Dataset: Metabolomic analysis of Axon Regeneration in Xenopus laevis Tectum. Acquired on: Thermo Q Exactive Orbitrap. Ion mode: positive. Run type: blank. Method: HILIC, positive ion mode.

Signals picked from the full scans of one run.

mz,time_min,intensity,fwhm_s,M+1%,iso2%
106.0456,1.55,8.3e4,3,-,-
87.0919,1.55,5.7e4,4,-,-
118.0860,1.62,4.0e5,4,6,9
344.2260,1.62,3.7e5,13,-,-
300.2001,1.62,3.7e5,12,-,-
273.1658,1.62,3.7e5,4,11,-
261.1295,1.62,3.5e5,4,10,-
141.1379,1.62,3.3e5,5,9,-
305.1553,1.62,3.2e5,7,12,-
228.2675,1.62,3.2e5,5,15,-
118.1223,1.62,3.0e5,5,6,-
337.1445,1.62,2.8e5,5,22,-
346.3085,1.62,2.8e5,4,26,-
321.2195,1.62,2.7e5,4,24,-
132.1014,1.62,2.7e5,4,-,-
196.2050,1.62,2.6e5,9,12,-
566.3425,1.62,2.4e5,18,-,-
277.1126,1.62,2.3e5,4,18,-
130.1585,1.62,2.1e5,8,-,-
195.1218,1.62,2.0e5,5,-,-
240.1793,1.62,1.9e5,6,11,-
284.3378,1.62,1.9e5,5,11,-
349.1813,1.62,1.9e5,12,15,-
144.9815,1.62,1.8e5,4,-,-
182.1895,1.62,1.8e5,8,11,-
318.2775,1.62,1.8e5,5,25,-
116.1067,1.62,1.6e5,4,-,-
270.2777,1.62,1.6e5,4,21,8
215.1243,1.62,1.6e5,4,-,-
153.1379,1.62,1.6e5,4,-,-
296.2931,1.62,1.6e5,4,21,-
203.1744,1.62,1.5e5,5,9,-
212.1482,1.62,1.5e5,5,-,-
312.2879,1.62,1.5e5,4,22,-
361.3637,1.62,1.4e5,5,-,-
208.1169,1.62,1.4e5,5,-,-
132.0027,1.62,1.3e5,4,-,-
314.3036,1.62,1.3e5,5,20,-
119.1176,1.62,1.3e5,4,-,-
313.1968,1.62,1.3e5,4,14,-
242.2829,1.62,1.3e5,5,-,-
251.1840,1.62,1.3e5,5,-,-
321.1292,1.62,1.2e5,4,24,-
365.1552,1.62,1.2e5,4,16,-
313.3195,1.62,1.2e5,6,-,-
127.1225,1.62,1.2e5,4,-,-
239.1476,1.62,1.2e5,6,-,-
393.2072,1.62,1.1e5,18,-,-
597.3367,1.62,1.1e5,4,33,-
348.3242,1.62,1.1e5,4,-,-
233.0774,1.62,1.1e5,4,-,-
553.3107,1.62,1.0e5,4,30,-
285.2887,1.62,9.9e4,6,-,-
277.1035,1.62,9.7e4,4,-,-
195.1482,1.62,9.6e4,5,-,-
631.2976,1.62,9.5e4,4,-,-
587.2716,1.62,9.4e4,4,29,38
271.2730,1.62,9.3e4,4,14,-
234.2034,1.62,9.2e4,6,-,-
325.1527,1.62,8.8e4,9,-,-
158.1532,1.62,8.7e4,4,-,-
121.9740,1.62,8.5e4,4,-,-
173.0776,1.62,8.5e4,5,-,-
409.1811,1.62,8.2e4,4,19,-
641.3627,1.62,8.2e4,4,-,-
258.2777,1.62,8.0e4,4,-,-
371.0902,1.62,7.7e4,6,26,-
160.1324,1.62,7.3e4,4,-,-
228.2311,1.62,7.3e4,4,-,-
449.2848,1.62,7.3e4,4,26,-
146.9796,1.62,7.3e4,4,-,-
172.1687,1.62,7.3e4,4,-,-
270.3140,1.62,7.1e4,8,-,-
129.1381,1.62,7.0e4,4,-,-
299.3044,1.62,7.0e4,6,-,-
155.1437,1.62,6.9e4,4,-,-
301.0735,1.62,6.9e4,4,-,-
543.2456,1.62,6.9e4,4,-,-
302.2827,1.62,6.8e4,4,25,-
186.1843,1.62,6.8e4,4,-,-
255.1554,1.62,6.8e4,4,-,-
509.2849,1.62,6.7e4,4,-,-
655.3978,1.62,6.7e4,12,-,-
122.0961,1.62,6.6e4,4,-,-
155.1535,1.62,6.3e4,5,-,-
144.1376,1.62,6.2e4,4,-,-
254.2828,1.62,6.1e4,4,-,-
222.1689,1.62,6.1e4,6,-,-
148.0961,1.62,6.0e4,4,-,-
155.1171,1.62,5.9e4,5,-,-
453.2070,1.62,5.9e4,4,-,-
200.1999,1.62,5.7e4,4,-,-
172.9789,1.62,5.5e4,4,-,-
272.2932,1.62,5.5e4,4,-,-
342.3348,1.62,5.5e4,4,-,-
685.3887,1.62,5.4e4,6,-,-
280.2985,1.62,5.4e4,4,-,-
719.3495,1.62,5.3e4,4,-,-
240.9658,1.62,5.1e4,4,-,-
277.0765,1.62,5.1e4,4,-,-
